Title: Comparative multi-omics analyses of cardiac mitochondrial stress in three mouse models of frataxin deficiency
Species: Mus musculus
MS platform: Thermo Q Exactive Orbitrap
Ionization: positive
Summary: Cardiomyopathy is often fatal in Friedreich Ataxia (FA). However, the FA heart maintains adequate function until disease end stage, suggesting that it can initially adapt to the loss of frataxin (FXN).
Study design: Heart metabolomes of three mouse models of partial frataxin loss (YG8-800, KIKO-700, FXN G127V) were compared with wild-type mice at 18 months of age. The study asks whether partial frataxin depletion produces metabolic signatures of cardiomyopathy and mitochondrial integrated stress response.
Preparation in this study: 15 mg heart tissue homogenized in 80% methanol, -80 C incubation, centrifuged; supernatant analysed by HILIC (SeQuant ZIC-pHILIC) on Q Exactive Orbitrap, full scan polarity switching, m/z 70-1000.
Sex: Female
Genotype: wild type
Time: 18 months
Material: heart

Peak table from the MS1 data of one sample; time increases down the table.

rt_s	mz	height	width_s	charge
492	235.039	3.9e4	17	-
493	265.059	1.8e5	12	-
493	249.082	6.2e4	13	-
494	194.118	5.2e5	29	-
494	132.077	3.5e5	5	-
494	216.123	3.4e5	13	1
494	130.050	2.5e5	16	-
494	171.076	1.8e5	12	-
494	219.134	8.9e4	13	-
494	228.028	6.9e4	12	-
494	140.082	5.8e4	108	-
496	246.095	3.4e5	11	-
496	192.123	2.1e5	13	-
496	215.139	2.0e5	13	-
496	118.081	7.1e4	13	-
496	210.112	5.9e4	64	-
496	221.138	5.5e4	73	-
496	239.223	5.5e4	52	-
496	112.087	5.4e4	59	-
496	287.042	4.3e4	6	-
497	189.073	2.7e5	11	-
497	206.046	1.5e5	13	-
497	131.082	1.3e5	84	-
497	118.090	9.6e4	13	-
497	305.134	7.6e4	11	-
497	122.547	7.0e4	46	-
497	320.039	5.2e4	12	-
497	154.061	4.3e4	75	-
497	125.090	3.6e4	10	-
498	166.054	1.9e5	12	-
498	203.223	1.6e5	79	-
498	241.103	1.5e5	15	-
498	201.123	9.2e4	29	-
498	263.085	8.9e4	15	-
498	162.050	8.5e4	11	-
498	131.162	8.4e4	85	-
498	267.135	7.1e4	20	-
498	181.037	5.4e4	41	-
498	304.063	5.4e4	15	-
498	239.139	5.1e4	60	-
498	119.016	4.6e4	11	-
498	154.097	3.9e4	28	-
499	279.063	1.8e5	16	-
499	314.139	6.2e4	9	-
499	299.090	5.8e4	15	-
499	130.123	5.1e4	101	-
501	159.113	2.7e5	22	-
501	277.089	1.9e5	11	-
501	257.081	1.8e5	13	-
501	144.982	1.5e5	83	-
501	186.087	1.4e5	10	-
501	129.139	8.7e4	54	-
501	168.066	7.1e4	59	-
501	250.051	6.9e4	12	-
501	213.123	6.8e4	49	-
501	153.139	5.1e4	70	-
501	171.090	4.0e4	6	-
501	188.092	3.8e4	26	-
501	126.128	3.5e4	12	-
502	234.077	2.8e5	16	-
502	192.074	2.0e5	11	-
502	312.123	1.7e5	11	-
502	347.107	1.2e5	12	-
502	168.077	8.9e4	20	-
502	175.119	8.3e4	17	-
502	386.159	5.0e4	5	-
502	274.090	4.6e4	10	-
502	199.108	4.6e4	38	-
502	194.129	3.9e4	10	-
502	127.123	3.8e4	21	-
502	209.092	3.8e4	22	-
503	157.097	2.1e5	16	-
503	198.087	1.2e5	11	-
503	117.068	1.1e5	12	-
503	119.083	6.5e4	15	-
503	242.152	5.8e4	15	-
503	286.033	5.4e4	12	-
503	331.118	5.3e4	9	-
503	176.164	5.3e4	18	-
504	322.055	4.4e5	12	1
504	205.118	4.1e5	11	1
504	70.065	3.4e5	13	-
504	174.149	3.0e5	12	-
504	116.066	2.5e5	12	-
504	116.067	2.4e5	10	-
504	299.119	1.1e5	10	-
504	334.105	5.7e4	10	-
504	170.081	5.2e4	16	-
504	133.076	4.0e4	43	-
505	219.098	2.3e5	12	-
505	116.074	2.1e5	11	-
505	104.102	1.1e5	9	-
505	241.079	9.8e4	12	-
505	279.093	6.4e4	65	-
505	423.094	6.1e4	13	-
505	310.107	5.6e4	10	-
505	175.023	5.5e4	11	-
505	261.069	5.3e4	12	-
505	328.063	3.6e4	7	-
507	138.055	2.0e5	6	-
507	214.039	1.7e5	13	-
507	277.047	1.4e5	16	-
507	392.148	4.9e4	12	-
507	296.042	3.6e4	7	-
508	239.088	2.0e5	13	-
508	258.040	1.3e5	15	-
508	164.092	1.1e5	11	-
508	318.024	4.6e4	12	-
508	688.155	4.0e4	7	-
508	178.072	3.7e4	10	-
509	132.077	3.8e5	6	-
509	104.992	1.6e5	32	-
509	270.202	8.7e4	13	-
509	231.170	7.3e4	15	-
509	148.114	6.1e4	11	-
509	157.061	5.9e4	11	-
509	164.067	5.9e4	33	-
509	161.092	5.5e4	11	-
509	226.074	5.3e4	16	-
509	156.077	5.3e4	70	-
509	299.066	4.6e4	10	-
509	76.076	3.9e4	73	-
509	191.081	3.8e4	55	-
509	172.112	3.7e4	17	-
509	225.196	3.6e4	28	-
510	243.184	6.9e4	13	-
510	274.059	5.9e4	11	-
510	140.071	5.7e4	20	-
510	139.997	4.2e4	12	-
510	196.035	4.0e4	22	-
510	142.050	3.5e4	28	-
512	164.074	1.5e5	13	-
512	233.174	4.7e4	74	-
512	762.218	3.9e4	62	-
513	147.047	1.0e5	12	-
513	240.066	8.7e4	39	-
513	200.997	6.3e4	30	-
513	217.107	5.7e4	48	-
513	180.066	4.2e4	67	-
513	178.035	3.8e4	11	-
513	224.113	3.7e4	9	-
514	229.173	1.9e5	13	-
514	183.062	1.6e5	39	-
514	249.108	1.1e5	12	-
514	181.020	7.0e4	75	-
514	239.107	6.1e4	10	-
514	104.113	6.0e4	18	-
514	112.076	5.7e4	96	-
514	457.302	5.6e4	11	-
514	218.154	4.8e4	12	-
514	341.992	3.8e4	15	-
515	104.110	3.1e5	12	-
515	105.104	1.5e5	16	-
515	269.044	9.0e4	10	-
515	210.170	8.5e4	123	-
515	267.111	7.8e4	12	-
515	131.118	6.0e4	97	-
515	106.114	5.8e4	12	-
515	208.155	5.7e4	9	-
515	260.044	5.1e4	28	-
515	308.279	5.0e4	100	-
515	98.060	4.7e4	74	-
515	292.035	3.9e4	12	-
515	196.118	3.6e4	30	-
516	141.066	4.6e5	12	1
516	208.075	2.2e5	105	-
516	185.021	2.2e5	116	-
516	226.048	1.3e5	107	-
516	184.045	1.1e5	50	-
516	281.030	1.1e5	23	-
516	146.019	8.7e4	26	-
516	105.113	7.9e4	16	-
516	224.088	6.2e4	28	-
516	368.149	6.1e4	10	-
516	309.227	6.0e4	94	-
516	252.188	4.9e4	58	-
516	198.168	4.9e4	78	-
516	310.071	4.6e4	9	-
516	238.165	3.9e4	15	-
516	179.054	3.9e4	7	-
516	172.206	3.8e4	10	-
518	225.030	4.5e5	23	1
518	124.076	3.0e5	18	-
518	199.039	2.9e5	133	-
518	339.018	2.6e5	23	-
518	142.086	1.5e5	18	-
518	297.007	1.4e5	21	-
518	182.026	8.2e4	37	-
518	340.997	7.8e4	21	-
518	209.052	7.0e4	18	-
518	294.001	4.9e4	9	-
518	152.100	3.8e4	13	-
518	326.254	3.8e4	17	-
519	225.072	3.5e5	60	-
519	143.082	2.5e5	11	-
519	184.003	1.6e5	23	-
519	207.078	1.5e5	49	-
519	379.994	1.1e5	13	-
519	70.065	1.0e5	7	-
519	266.006	8.7e4	22	-
519	369.213	8.0e4	17	-
519	154.050	7.0e4	91	-
519	223.052	6.1e4	94	-
519	218.033	5.7e4	12	-
519	75.100	5.3e4	7	-
519	333.062	3.9e4	11	-
520	223.058	4.6e5	131	-
520	139.018	3.8e5	97	-
520	154.005	2.3e5	107	-
520	190.144	1.9e5	12	-
520	323.040	1.5e5	17	-
520	198.209	1.4e5	9	-
520	197.059	1.3e5	7	-
520	239.019	1.1e5	17	-
520	107.967	1.1e5	26	-
520	232.162	9.7e4	16	-
520	224.979	8.1e4	16	-
520	122.547	7.9e4	17	-
520	186.034	7.8e4	13	-
520	161.071	7.8e4	107	-
520	164.144	7.6e4	12	-
520	158.012	7.4e4	83	-
520	263.031	7.2e4	17	-
520	245.043	6.3e4	29	-
520	119.060	5.8e4	85	-
520	364.016	5.4e4	13	-
520	338.967	4.3e4	11	-
520	224.051	4.3e4	37	-
520	167.013	4.3e4	7	-
520	150.063	3.8e4	9	-
521	206.028	1.3e5	30	-
521	98.975	9.9e4	39	-
521	254.996	8.1e4	16	-
521	242.115	6.9e4	12	-
521	304.008	6.6e4	13	-
521	382.968	5.0e4	15	-
521	136.039	4.8e4	64	-
521	185.092	4.5e4	9	-
523	332.254	4.6e5	17	-
523	297.991	1.4e5	21	-
523	180.978	1.2e5	23	-
523	247.004	1.0e5	17	-
523	277.201	8.5e4	97	-
523	182.048	8.1e4	10	-
523	238.987	5.2e4	12	-
524	181.024	1.1e5	7	-
524	687.200	6.6e4	10	-
524	265.956	6.1e4	13	-
524	84.057	5.9e4	11	-
525	390.260	4.2e5	9	1
525	160.123	3.3e5	13	-
525	144.065	2.4e5	10	-
525	162.067	1.9e5	16	-
525	189.123	1.9e5	12	-
525	162.059	1.4e5	11	-
525	388.280	1.1e5	5	-
525	183.024	1.1e5	13	-
525	135.055	9.8e4	91	-
525	310.222	9.5e4	60	-
525	279.159	8.1e4	99	-
526	262.982	1.9e5	20	-
526	128.953	1.5e5	15	-
526	200.068	1.4e5	15	-
526	150.077	8.5e4	6	-
526	107.070	8.1e4	12	-
526	148.993	7.4e4	27	-
526	147.055	6.5e4	5	-
527	227.070	8.7e4	12	-
527	149.023	7.6e4	12	-
529	260.080	1.9e5	10	-
529	345.199	1.4e5	7	-
529	285.129	1.3e5	7	-
529	484.323	1.2e5	9	-
529	244.103	1.0e5	11	-
529	506.304	1.0e5	7	-
529	323.088	9.0e4	7	-
530	162.125	4.0e5	19	-
530	319.259	3.3e5	9	-
530	139.087	1.3e5	32	-
530	833.238	9.1e4	21	-
530	342.083	4.5e4	10	-
531	182.115	2.8e5	12	-
531	162.614	1.2e5	12	-
532	126.022	4.4e5	7	-
532	307.222	3.9e5	11	1
532	104.101	1.2e5	9	-
532	221.186	1.1e5	11	-
532	251.124	1.0e5	16	-
532	101.060	1.0e5	16	-
533	161.130	4.6e5	17	-
533	212.128	2.2e5	12	-
535	263.233	4.3e5	10	-
535	102.091	3.2e5	13	-
535	102.055	2.9e5	27	-
535	160.142	2.8e5	19	-
535	128.070	1.9e5	6	-
535	103.039	1.9e5	10	-
535	422.180	1.2e5	8	-
537	243.183	4.7e5	7	-
537	105.104	4.2e5	11	-
537	162.089	2.9e5	10	-
537	446.198	1.7e5	11	-
537	381.154	1.3e5	7	-
537	326.147	5.8e4	19	-
538	122.095	4.6e5	18	-
538	165.054	3.1e5	21	-
538	233.167	3.0e5	8	-
538	423.104	2.0e5	7	-
538	339.017	7.0e4	8	-
540	122.066	4.1e5	17	-
540	114.055	1.5e5	59	-
541	280.070	4.3e5	22	-
541	122.110	4.3e5	10	-
541	116.143	4.3e5	615	-
541	144.102	3.9e5	13	-
541	264.050	2.9e5	28	-
541	129.102	2.0e5	86	-
541	278.008	1.8e5	28	-
541	226.045	1.5e5	11	-
541	98.060	8.3e4	22	-
541	261.144	5.3e4	8	-
542	183.085	3.2e5	19	-
542	462.175	3.0e5	17	-
542	104.073	2.3e5	10	-
542	123.044	1.8e5	5	-
543	136.076	4.0e5	19	-
543	344.097	3.2e5	24	-
543	265.111	3.1e5	15	-
543	272.126	2.1e5	15	-
543	110.060	1.8e5	19	-
543	439.090	1.7e5	8	-
543	201.087	1.2e5	21	-
543	173.092	1.1e5	12	-
543	94.053	4.5e4	21	-
544	291.191	4.5e5	10	-
544	120.066	2.8e5	24	-
544	73.052	2.4e5	16	-
544	245.098	2.1e5	19	-
544	119.090	2.0e5	44	-
544	87.044	1.5e5	18	-
544	228.226	1.2e5	45	-
544	112.039	7.9e4	19	-
544	379.069	6.6e4	16	-
544	218.113	6.0e4	6	-
544	105.068	5.5e4	12	-
546	226.053	4.9e5	30	-
546	129.066	2.4e5	23	-
546	100.112	1.9e5	37	-
546	84.081	1.4e5	6	-
546	499.112	1.3e5	16	-
547	325.145	4.8e5	23	-
547	122.117	4.2e5	13	-
547	194.085	2.7e5	13	-
547	86.060	2.2e5	31	-
547	276.155	2.1e5	10	-
547	200.058	1.8e5	10	-
547	128.107	1.6e5	53	-
547	136.112	1.4e5	56	-
547	832.239	1.3e5	8	-
547	117.102	1.2e5	51	-
547	141.066	1.2e5	46	-
547	131.163	1.1e5	46	-
547	460.041	6.7e4	10	-
548	139.018	5.0e5	33	-
548	161.092	4.2e5	12	-
548	205.155	3.2e5	12	-
548	255.091	2.5e5	16	-
548	319.076	2.0e5	13	-
548	568.420	1.7e5	12	-
548	244.129	1.6e5	9	-
548	225.029	1.6e5	12	-
548	244.094	1.4e5	7	-
548	135.055	1.3e5	48	-
548	143.082	1.1e5	7	-
548	156.102	1.1e5	11	-
548	315.158	1.1e5	6	-
548	270.148	1.0e5	12	-
548	169.097	1.0e5	16	-
548	106.075	7.8e4	10	-
548	391.123	5.3e4	9	-
548	324.034	5.0e4	18	-
549	180.044	3.7e5	30	-
549	147.077	2.6e5	17	-
549	267.113	2.6e5	17	-
549	123.089	2.2e5	9	-
549	154.005	2.1e5	27	-
549	130.050	2.1e5	30	-
549	147.081	2.0e5	26	-
549	218.139	1.6e5	11	-
549	102.066	1.5e5	41	-
549	198.209	1.5e5	9	-
549	241.154	1.3e5	10	-
549	175.119	1.3e5	8	-
549	152.057	9.4e4	13	-
549	612.182	5.0e4	6	-
549	198.112	4.1e4	7	-
550	407.101	2.5e5	15	-
550	369.153	2.2e5	11	-
550	267.121	1.1e5	23	-
550	304.175	1.1e5	28	-
